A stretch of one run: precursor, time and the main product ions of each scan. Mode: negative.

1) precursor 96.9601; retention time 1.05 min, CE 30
mass/charge | abundance
----- | -----
78.9590 | 259
96.9601 | 999

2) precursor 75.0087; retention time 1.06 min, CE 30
mass/charge | abundance
----- | -----
47.0138 | 9
72.9931 | 20
75.0087 | 999

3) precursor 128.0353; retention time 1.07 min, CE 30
mass/charge | abundance
----- | -----
85.0294 | 34
128.0353 | 999

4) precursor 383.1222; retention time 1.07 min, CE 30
mass/charge | abundance
----- | -----
180.0665 | 999
202.0485 | 358
383.1218 | 74

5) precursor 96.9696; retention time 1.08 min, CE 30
mass/charge | abundance
----- | -----
78.9590 | 859
96.9693 | 999

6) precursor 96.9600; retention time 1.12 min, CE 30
mass/charge | abundance
----- | -----
78.9590 | 199
96.9600 | 999

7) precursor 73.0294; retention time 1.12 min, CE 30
mass/charge | abundance
----- | -----
44.9982 | 11
73.0294 | 999

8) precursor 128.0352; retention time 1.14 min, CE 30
mass/charge | abundance
----- | -----
85.0294 | 22
128.0352 | 999

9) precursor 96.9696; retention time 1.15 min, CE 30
mass/charge | abundance
----- | -----
78.9590 | 835
96.9693 | 999

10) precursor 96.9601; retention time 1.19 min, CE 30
mass/charge | abundance
----- | -----
78.9590 | 287
96.9601 | 999

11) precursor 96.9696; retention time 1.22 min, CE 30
mass/charge | abundance
----- | -----
78.9590 | 887
96.9693 | 999

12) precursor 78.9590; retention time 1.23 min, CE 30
mass/charge | abundance
----- | -----
63.9624 | 64
78.9590 | 999

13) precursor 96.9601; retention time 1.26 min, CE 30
mass/charge | abundance
----- | -----
78.9590 | 246
96.9601 | 999

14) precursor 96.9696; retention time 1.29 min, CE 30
mass/charge | abundance
----- | -----
78.9590 | 836
96.9693 | 999

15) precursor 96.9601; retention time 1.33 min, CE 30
mass/charge | abundance
----- | -----
78.9590 | 245
96.9601 | 999

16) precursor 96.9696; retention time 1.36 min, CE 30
mass/charge | abundance
----- | -----
78.9590 | 856
96.9694 | 999

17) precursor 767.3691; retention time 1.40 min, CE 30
mass/charge | abundance
----- | -----
145.0984 | 21
242.1509 | 185
299.1732 | 21
338.1468 | 29
345.1565 | 68
388.1654 | 25
406.1713 | 33
432.1540 | 33
467.2626 | 235
524.2846 | 46
529.2047 | 45
595.3206 | 176
657.3036 | 21
675.3112 | 999
676.3124 | 107
693.3127 | 22
749.3595 | 486
750.3600 | 49
767.3779 | 235

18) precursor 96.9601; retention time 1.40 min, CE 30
mass/charge | abundance
----- | -----
78.9590 | 244
96.9600 | 999

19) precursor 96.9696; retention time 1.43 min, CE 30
mass/charge | abundance
----- | -----
78.9590 | 877
96.9694 | 999

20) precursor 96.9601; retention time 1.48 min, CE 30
mass/charge | abundance
----- | -----
78.9590 | 245
96.9601 | 999

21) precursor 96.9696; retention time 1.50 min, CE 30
mass/charge | abundance
----- | -----
78.9591 | 938
96.9694 | 999

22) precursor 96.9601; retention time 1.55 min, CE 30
mass/charge | abundance
----- | -----
78.9590 | 244
96.9601 | 999

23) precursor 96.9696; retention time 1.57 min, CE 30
mass/charge | abundance
----- | -----
78.9590 | 860
96.9694 | 999

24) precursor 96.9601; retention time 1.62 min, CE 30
mass/charge | abundance
----- | -----
78.9590 | 239
96.9601 | 999

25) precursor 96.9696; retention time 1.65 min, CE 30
mass/charge | abundance
----- | -----
78.9590 | 940
96.9694 | 999

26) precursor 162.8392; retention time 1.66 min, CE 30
mass/charge | abundance
----- | -----
59.0137 | 19
60.0172 | 7
73.0295 | 19
74.0326 | 20
86.0329 | 7
91.0551 | 12
118.9928 | 7
162.8392 | 999

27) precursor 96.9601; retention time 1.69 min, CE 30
mass/charge | abundance
----- | -----
78.9590 | 233
96.9600 | 999

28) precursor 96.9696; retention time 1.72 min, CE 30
mass/charge | abundance
----- | -----
78.9590 | 851
96.9694 | 999

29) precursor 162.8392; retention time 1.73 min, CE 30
mass/charge | abundance
----- | -----
59.0137 | 15
73.0295 | 18
74.0329 | 12
91.0552 | 10
119.0504 | 7
162.8391 | 999

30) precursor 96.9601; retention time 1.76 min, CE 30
mass/charge | abundance
----- | -----
78.9590 | 237
96.9601 | 999

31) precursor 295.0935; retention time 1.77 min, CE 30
mass/charge | abundance
----- | -----
110.0251 | 57
113.0358 | 262
119.0501 | 54
126.0437 | 90
127.0516 | 212
150.0426 | 124
163.0400 | 109
180.0665 | 999
191.0823 | 328
215.0825 | 70
216.0667 | 222
219.0779 | 61
233.0933 | 266
260.0569 | 101
277.0826 | 259
287.0717 | 33

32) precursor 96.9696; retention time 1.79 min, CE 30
mass/charge | abundance
----- | -----
78.9590 | 866
96.9693 | 999

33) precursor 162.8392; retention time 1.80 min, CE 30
mass/charge | abundance
----- | -----
59.0138 | 15
73.0295 | 14
74.0328 | 12
91.0554 | 7
119.0507 | 6
162.8391 | 999

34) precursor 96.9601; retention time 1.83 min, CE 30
mass/charge | abundance
----- | -----
78.9590 | 236
96.9601 | 999

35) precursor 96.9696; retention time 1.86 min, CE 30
mass/charge | abundance
----- | -----
78.9590 | 869
96.9694 | 999

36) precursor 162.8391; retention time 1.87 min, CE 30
mass/charge | abundance
----- | -----
59.0138 | 12
60.0171 | 6
73.0295 | 17
74.0328 | 11
91.0556 | 9
119.0506 | 9
162.8391 | 999

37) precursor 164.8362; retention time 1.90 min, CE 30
mass/charge | abundance
----- | -----
49.9275 | 11
75.0087 | 17
96.9604 | 13
96.9694 | 24
114.9142 | 12
119.0504 | 17
120.9140 | 17
121.0666 | 14
147.0455 | 66
164.8361 | 999

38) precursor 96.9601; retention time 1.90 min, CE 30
mass/charge | abundance
----- | -----
78.9590 | 250
96.9600 | 999

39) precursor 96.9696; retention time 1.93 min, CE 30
mass/charge | abundance
----- | -----
78.9590 | 859
96.9694 | 999

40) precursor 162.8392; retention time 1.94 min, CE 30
mass/charge | abundance
----- | -----
59.0138 | 13
73.0296 | 14
74.0328 | 10
91.0554 | 8
119.0507 | 7
162.8391 | 999

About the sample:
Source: Lacticaseibacillus casei
Instrument: Thermo Orbitrap Exploris 120
Material: bacterial cells
Treatment: hydrogen peroxide oxidative stress
Medium: MRS
Genotype: evolved strain
Time: 2 hours
Dose: 1.5 mM
Method: negative ion mode, reversed phase
Project: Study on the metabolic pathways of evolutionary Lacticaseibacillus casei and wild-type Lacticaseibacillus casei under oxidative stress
